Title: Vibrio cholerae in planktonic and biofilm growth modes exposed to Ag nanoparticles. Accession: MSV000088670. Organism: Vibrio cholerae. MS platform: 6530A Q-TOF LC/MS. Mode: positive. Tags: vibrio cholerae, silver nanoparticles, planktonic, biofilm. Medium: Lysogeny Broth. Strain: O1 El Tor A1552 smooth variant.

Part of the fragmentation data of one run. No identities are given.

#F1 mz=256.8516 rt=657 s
249.861 100
102.092 33
81.069 21
202.102 12
57.035 9
145.050 7
84.078 6

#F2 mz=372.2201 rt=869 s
102.090 100
228.129 14
57.066 13
123.115 11
267.008 6
145.050 6
124.115 4
123.901 4
162.076 4

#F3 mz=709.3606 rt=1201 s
230.091 100
174.030 49
393.087 46
466.177 44
337.020 35
83.051 35
181.025 17
410.113 17
394.881 15
292.165 13
354.058 12
260.986 11
338.837 5
340.222 5

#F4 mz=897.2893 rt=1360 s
393.084 100
337.020 75
83.050 17
175.015 15
449.150 12
141.065 11
393.274 6

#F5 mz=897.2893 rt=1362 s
337.024 100
393.085 82
83.049 20
151.031 12
57.073 8
199.123 8
175.014 7
394.091 7
239.051 5

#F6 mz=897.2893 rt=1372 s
337.026 100
393.091 64
153.087 14

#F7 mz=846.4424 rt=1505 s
119.085 100
135.080 85
107.082 22
129.054 10
69.033 7
281.129 4
111.040 4
65.037 4

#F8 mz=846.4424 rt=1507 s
135.077 100
107.085 37
119.080 37
85.018 18
147.060 10
120.098 6
129.055 6
111.046 6
422.178 5
136.066 5
475.008 5

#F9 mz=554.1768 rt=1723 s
73.048 100
281.053 68
267.000 65
207.031 49
223.063 31
355.067 21
265.018 15
248.990 7
324.992 6
250.972 5
341.007 4

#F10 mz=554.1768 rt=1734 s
73.046 100
266.997 85
281.054 70
207.033 64
223.064 30
147.066 23
355.066 15
265.022 9
268.155 8
282.041 6
71.080 6
195.104 5

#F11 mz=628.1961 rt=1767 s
73.046 100
266.999 84
207.031 59
281.048 54
147.064 32
223.067 23
355.074 22
265.023 18
190.999 12
341.024 12
324.977 7
311.296 6
250.966 6
149.047 4
